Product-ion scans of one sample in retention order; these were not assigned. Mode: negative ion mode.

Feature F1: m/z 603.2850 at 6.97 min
299.0444|7%,601.2695|6%,603.2811|100%

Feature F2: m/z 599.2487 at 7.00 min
204.9789|70%,246.9904|92%,303.0223|75%,423.1770|100%,424.1848|62%

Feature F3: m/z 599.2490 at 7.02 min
182.9977|89%,200.9846|46%,204.9790|61%,246.9910|86%,303.0136|52%,303.0245|45%,381.1686|45%,423.1791|100%,582.2325|52%

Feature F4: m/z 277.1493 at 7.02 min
277.1471|100%

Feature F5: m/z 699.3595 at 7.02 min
301.2180|96%,302.2236|14%,397.1375|100%,415.1432|30%,460.9538|19%

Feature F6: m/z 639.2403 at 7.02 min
126.9054|77%,401.0102|70%,555.2835|100%,555.3176|41%,556.2912|81%

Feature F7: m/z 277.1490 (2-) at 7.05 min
277.1473|100%,457.3311|11%,459.3263|7%

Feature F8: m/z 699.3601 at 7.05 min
301.2165|82%,302.2201|39%,397.1350|100%,415.1459|29%

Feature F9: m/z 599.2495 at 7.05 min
152.9858|23%,182.9975|34%,246.9891|40%,303.0103|41%,321.0285|26%,423.1812|100%

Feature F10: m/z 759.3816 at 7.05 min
301.2180|42%,302.2232|10%,397.1354|100%,398.1368|28%,399.1379|8%,415.1361|24%,415.1472|26%,699.3217|8%,699.3556|47%,700.3398|7%,700.3629|17%

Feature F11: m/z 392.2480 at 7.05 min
392.2489|100%

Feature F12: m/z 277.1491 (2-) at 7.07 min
156.9613|3%,186.8988|3%,211.4028|2%,217.1109|2%,277.1484|100%,279.6427|2%,438.0597|2%,457.3348|16%,458.3326|2%,471.4045|3%

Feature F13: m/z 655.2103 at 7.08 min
555.2791|32%,561.1837|12%,619.2018|13%,655.2063|100%

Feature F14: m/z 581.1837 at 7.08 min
100.9345|46%,171.0098|19%,193.9080|14%,206.9177|22%,236.9244|18%,253.9297|18%,301.0401|29%,409.1663|17%,473.1438|14%,545.1628|17%,581.1809|100%

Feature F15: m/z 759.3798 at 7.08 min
126.9059|11%,179.0531|10%,223.1723|9%,235.0743|13%,287.0798|9%,301.2164|32%,397.1359|100%,398.1403|34%,415.1485|42%,633.2842|9%,699.3588|32%,700.3613|12%

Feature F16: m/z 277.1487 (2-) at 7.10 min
109.9670|1%,275.1838|1%,277.1489|100%,279.1518|2%,457.3374|10%,458.3367|3%

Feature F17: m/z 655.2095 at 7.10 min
116.9270|17%,323.9193|10%,537.2718|9%,555.2869|21%,655.2090|100%

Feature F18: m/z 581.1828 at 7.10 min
100.9328|26%,172.9512|34%,236.9257|47%,299.0416|30%,301.0345|23%,301.0464|44%,302.0443|26%,303.0580|22%,484.2697|22%,535.1866|24%,545.1602|39%,563.1732|24%,581.1792|100%

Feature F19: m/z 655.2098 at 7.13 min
116.9293|18%,429.1900|14%,537.2635|16%,555.2903|26%,575.2692|13%,619.1957|16%,655.2120|100%

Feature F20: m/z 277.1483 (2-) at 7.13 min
277.1486|100%,445.1732|2%,457.3360|6%,491.6628|4%,499.9385|2%

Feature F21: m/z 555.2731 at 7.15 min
555.2842|100%,556.2883|26%,557.2866|9%,558.2884|2%

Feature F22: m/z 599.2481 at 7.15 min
122.9750|57%,158.9700|37%,204.9798|52%,303.0160|48%,321.0266|35%,413.1989|42%,423.1785|100%,458.4129|42%,581.2368|45%,583.2277|35%

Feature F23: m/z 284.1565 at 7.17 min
158.0606|24%,284.1576|100%

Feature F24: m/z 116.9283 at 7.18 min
100.9267|100%,116.9279|88%

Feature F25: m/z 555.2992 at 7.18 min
225.0072|100%,299.0457|26%

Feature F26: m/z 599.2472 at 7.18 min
182.9968|52%,204.9771|92%,246.9903|60%,303.0117|100%,321.0270|82%,423.1827|61%,599.2531|45%

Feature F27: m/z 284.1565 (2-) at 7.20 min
268.6280|5%,284.1573|100%,286.6533|8%,471.3399|7%,471.3538|6%

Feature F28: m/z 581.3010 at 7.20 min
581.3022|100%

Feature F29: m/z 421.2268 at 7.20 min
257.1770|28%,421.2279|100%

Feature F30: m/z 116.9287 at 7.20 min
100.9260|40%,116.9296|100%

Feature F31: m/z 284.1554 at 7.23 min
284.1570|100%

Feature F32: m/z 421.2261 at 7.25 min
421.2271|100%

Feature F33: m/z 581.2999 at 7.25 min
581.2986|100%

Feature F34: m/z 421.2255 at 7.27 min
421.2251|100%

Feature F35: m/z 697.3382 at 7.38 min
116.9297|12%,243.0455|16%,299.0766|13%,397.1371|36%,415.1447|23%,419.1144|100%,420.1186|27%,459.1075|30%,653.3740|35%,697.3392|20%

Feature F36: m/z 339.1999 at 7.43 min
339.1997|100%

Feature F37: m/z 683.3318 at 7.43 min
683.3332|100%

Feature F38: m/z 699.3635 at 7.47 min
179.0532|11%,189.0090|13%,255.2328|18%,374.2962|9%,397.1375|39%,398.1360|10%,415.1481|29%,419.1183|53%,420.1180|22%,421.1185|14%,653.3621|14%,653.3782|22%,654.3795|14%,697.3412|16%,699.3626|100%

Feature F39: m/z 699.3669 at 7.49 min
179.0563|6%,255.2326|10%,287.0760|6%,293.1776|6%,397.1353|100%,398.1414|16%,415.1451|42%,416.1497|6%,419.1177|24%,420.1195|13%,459.1085|8%,653.3749|39%,654.3806|15%,655.3899|6%,697.3406|7%,699.3617|79%

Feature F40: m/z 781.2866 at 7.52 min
126.9046|100%,126.9992|11%

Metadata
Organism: Asparagopsis taxiformis
Mass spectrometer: Bruker timsTOF
Study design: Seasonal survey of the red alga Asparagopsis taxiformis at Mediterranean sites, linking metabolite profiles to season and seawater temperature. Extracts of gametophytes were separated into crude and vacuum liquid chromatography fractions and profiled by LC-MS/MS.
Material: gametophyte thalli
Sampling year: 2022
Time: Fall
This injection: month: 10; site: Shikmona
Project: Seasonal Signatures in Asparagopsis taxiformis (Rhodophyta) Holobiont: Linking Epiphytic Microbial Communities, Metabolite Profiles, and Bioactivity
